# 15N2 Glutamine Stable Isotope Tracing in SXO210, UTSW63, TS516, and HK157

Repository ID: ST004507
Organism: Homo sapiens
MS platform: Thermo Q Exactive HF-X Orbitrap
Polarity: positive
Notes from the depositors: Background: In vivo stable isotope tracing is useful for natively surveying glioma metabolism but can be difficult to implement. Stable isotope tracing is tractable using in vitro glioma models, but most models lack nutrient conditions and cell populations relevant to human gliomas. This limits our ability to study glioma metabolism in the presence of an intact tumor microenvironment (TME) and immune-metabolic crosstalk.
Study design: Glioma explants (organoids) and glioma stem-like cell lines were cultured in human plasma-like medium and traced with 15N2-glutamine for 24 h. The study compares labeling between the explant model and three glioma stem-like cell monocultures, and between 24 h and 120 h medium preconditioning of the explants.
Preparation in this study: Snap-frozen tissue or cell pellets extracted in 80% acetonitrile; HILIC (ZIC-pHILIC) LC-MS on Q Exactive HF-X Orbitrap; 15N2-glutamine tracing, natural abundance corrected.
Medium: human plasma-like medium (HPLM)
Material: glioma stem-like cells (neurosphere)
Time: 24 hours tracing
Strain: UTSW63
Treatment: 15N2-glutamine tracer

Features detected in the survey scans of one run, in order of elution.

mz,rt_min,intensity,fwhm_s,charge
179.990,11.65,2.5e4,14,-
139.061,11.65,2.3e4,11,-
129.102,11.65,1.9e4,19,-
567.946,11.65,1.9e4,11,-
123.079,11.67,2.1e4,21,-
432.084,11.69,2.6e4,27,-
180.894,11.69,2.6e4,37,-
244.190,11.69,2.5e4,22,-
172.096,11.69,2.5e4,12,-
241.091,11.69,2.3e4,7,-
336.846,11.69,2.2e4,19,-
127.050,11.69,2.2e4,16,-
171.131,11.73,2.8e4,7,-
205.081,11.73,2.0e4,11,-
230.915,11.73,1.8e4,12,-
341.002,11.75,3.6e4,13,-
296.101,11.75,2.5e4,19,-
178.986,11.75,2.3e4,13,-
105.074,11.75,2.1e4,13,-
89.086,11.75,2.1e4,175,-
136.061,11.77,1.7e5,88,-
162.899,11.77,6.0e4,33,-
220.924,11.77,2.9e4,82,-
328.160,11.77,2.5e4,14,-
167.106,11.77,2.1e4,7,-
297.099,11.77,1.8e4,28,-
115.086,11.78,9.5e4,21,-
434.866,11.78,3.1e4,35,-
266.922,11.80,2.6e4,27,-
246.889,11.80,2.1e4,75,-
104.992,11.82,1.3e5,114,-
552.833,11.82,2.5e4,20,-
252.971,11.82,1.8e4,20,-
85.076,11.82,1.8e4,13,-
156.990,11.84,2.5e4,21,-
197.016,11.84,2.3e4,41,-
196.877,11.84,2.0e4,20,-
268.131,11.84,2.0e4,9,-
460.820,11.84,1.9e4,21,-
404.175,11.86,2.9e4,26,-
388.225,11.86,2.6e4,30,-
316.953,11.86,2.6e4,16,-
115.094,11.86,2.5e4,13,-
386.152,11.86,1.9e4,25,-
112.075,11.88,2.7e4,48,-
371.117,11.88,2.3e4,16,-
141.065,11.88,2.3e4,14,-
422.865,11.90,3.0e4,21,-
97.064,11.90,2.4e4,14,-
449.112,11.92,3.1e4,44,-
706.767,11.94,3.3e4,19,-
419.314,11.94,3.1e4,41,-
121.101,11.94,2.8e4,33,-
127.086,11.94,2.3e4,19,-
130.061,11.94,1.9e4,11,-
96.927,11.94,1.9e4,12,-
393.907,11.94,1.9e4,12,-
107.085,11.96,3.3e4,32,-
132.084,11.96,2.9e4,29,-
120.065,11.96,2.9e4,77,-
303.902,11.96,2.3e4,16,-
195.122,11.98,3.0e4,32,-
315.066,11.98,3.0e4,48,-
236.997,11.98,2.7e4,22,-
331.943,11.98,2.6e4,19,-
122.089,11.98,2.1e4,7,-
381.077,11.98,2.0e4,19,-
277.987,11.98,1.9e4,12,-
149.059,12.00,2.6e4,33,-
292.934,12.00,2.6e4,9,-
510.837,12.00,2.5e4,25,-
245.070,12.00,2.4e4,32,-
194.102,12.02,3.1e4,109,-
204.097,12.02,2.6e4,11,-
147.076,12.02,2.2e4,18,-
90.074,12.06,4.3e4,36,-
169.133,12.08,2.8e4,13,-
445.134,12.08,2.3e4,23,-
526.811,12.10,3.3e4,68,-
370.120,12.10,2.9e4,51,-
281.050,12.10,1.9e4,9,-
79.054,12.12,1.9e4,30,-
405.198,12.14,5.4e4,23,-
373.096,12.14,4.4e4,6,-
156.113,12.14,2.0e4,20,-
422.863,12.14,1.9e4,12,-
178.880,12.15,4.3e4,33,-
338.907,12.15,3.3e4,46,-
297.099,12.15,2.7e4,37,-
129.102,12.15,2.7e4,13,-
356.068,12.15,2.4e4,6,-
83.061,12.17,3.7e4,19,-
456.816,12.17,3.4e4,14,-
167.048,12.17,2.7e4,88,-
300.859,12.17,2.5e4,34,-
353.933,12.17,2.5e4,8,-
77.071,12.19,3.0e4,32,-
454.867,12.19,2.7e4,64,-
496.808,12.19,2.1e4,14,-
88.112,12.21,7.0e4,151,-
125.071,12.21,6.3e4,40,-
216.836,12.21,3.0e4,34,-
160.096,12.21,3.0e4,33,-
466.139,12.21,3.0e4,46,-
198.159,12.21,2.2e4,26,-
162.906,12.23,1.0e5,22,-
240.883,12.23,3.8e4,13,-
379.873,12.23,2.8e4,26,-
85.076,12.23,2.3e4,32,-
139.061,12.25,3.5e4,18,-
110.071,12.25,2.6e4,14,-
177.086,12.25,2.4e4,22,-
454.857,12.25,1.9e4,21,-
200.862,12.27,8.8e4,19,-
184.888,12.27,6.4e4,20,-
149.044,12.27,3.6e4,7,-
171.131,12.27,3.4e4,16,-
256.857,12.27,3.3e4,22,-
89.079,12.27,3.1e4,33,-
209.012,12.27,2.9e4,14,-
157.097,12.27,2.8e4,21,-
584.353,12.27,2.2e4,9,-
472.790,12.29,3.8e4,18,-
628.379,12.29,2.4e4,20,-
141.065,12.29,2.1e4,6,-
156.990,12.31,3.4e4,18,-
194.854,12.31,3.0e4,22,-
178.035,12.31,2.8e4,18,-
311.133,12.33,3.9e4,46,-
512.782,12.33,3.3e4,23,-
228.195,12.33,2.6e4,40,-
299.922,12.33,2.1e4,41,-
153.063,12.35,6.9e4,39,-
371.117,12.37,2.4e4,6,-
178.985,12.37,2.3e4,33,-
224.834,12.39,6.1e4,49,-
690.793,12.39,3.2e4,16,-
139.987,12.39,2.7e4,69,-
204.097,12.39,2.5e4,22,-
432.886,12.39,2.3e4,25,-
167.110,12.39,2.0e4,11,-
313.112,12.39,1.9e4,21,-
124.085,12.41,3.6e4,39,-
94.045,12.41,2.4e4,11,-
136.112,12.41,2.3e4,15,-
300.940,12.41,2.2e4,14,-
129.102,12.41,2.0e4,13,-
120.065,12.41,1.9e4,15,-
82.945,12.43,3.5e4,7,-
112.112,12.43,2.7e4,26,-
273.959,12.43,2.4e4,18,-
72.081,12.45,7.7e4,135,-
345.086,12.45,4.1e4,62,-
122.074,12.45,3.0e4,36,-
455.813,12.45,2.3e4,16,-
187.126,12.47,5.4e4,36,-
420.831,12.47,2.6e4,15,-
206.066,12.49,3.4e4,49,-
386.152,12.49,2.8e4,20,-
241.091,12.49,2.5e4,14,-
124.058,12.49,1.9e4,19,-
145.007,12.51,3.2e4,13,-
240.994,12.51,2.7e4,16,-
234.917,12.51,2.6e4,60,-
296.101,12.52,3.4e4,20,-
476.796,12.52,2.6e4,15,-
118.088,12.52,2.3e4,18,-
290.883,12.52,1.9e4,12,-
224.127,12.52,1.9e4,6,-
376.837,12.54,5.4e4,13,-
307.017,12.54,2.8e4,22,-
151.115,12.54,2.6e4,26,-
159.112,12.54,2.5e4,29,-
281.050,12.54,2.5e4,8,-
584.353,12.54,2.5e4,15,-
118.110,12.54,2.4e4,85,-
200.967,12.54,2.3e4,25,-
108.044,12.54,1.8e4,41,-
357.980,12.56,4.6e4,16,-
316.954,12.56,3.5e4,21,-
138.135,12.56,2.5e4,11,-
310.200,12.58,4.9e4,40,-
157.097,12.58,2.7e4,42,-
434.865,12.58,2.5e4,11,-
365.206,12.58,2.5e4,54,-
246.180,12.60,8.7e4,23,-
382.875,12.60,3.9e4,30,-
195.122,12.60,3.3e4,36,-
395.943,12.60,2.5e4,14,-
239.138,12.60,2.0e4,39,-
225.060,12.60,2.0e4,27,-
169.133,12.62,3.5e4,30,-
250.037,12.62,2.4e4,29,-
422.863,12.64,2.6e4,16,-
156.113,12.64,2.6e4,9,-
163.075,12.64,2.2e4,19,-
239.148,12.64,1.8e4,6,-
253.043,12.66,3.6e4,37,-
393.907,12.66,2.4e4,12,-
94.065,12.66,2.1e4,20,-
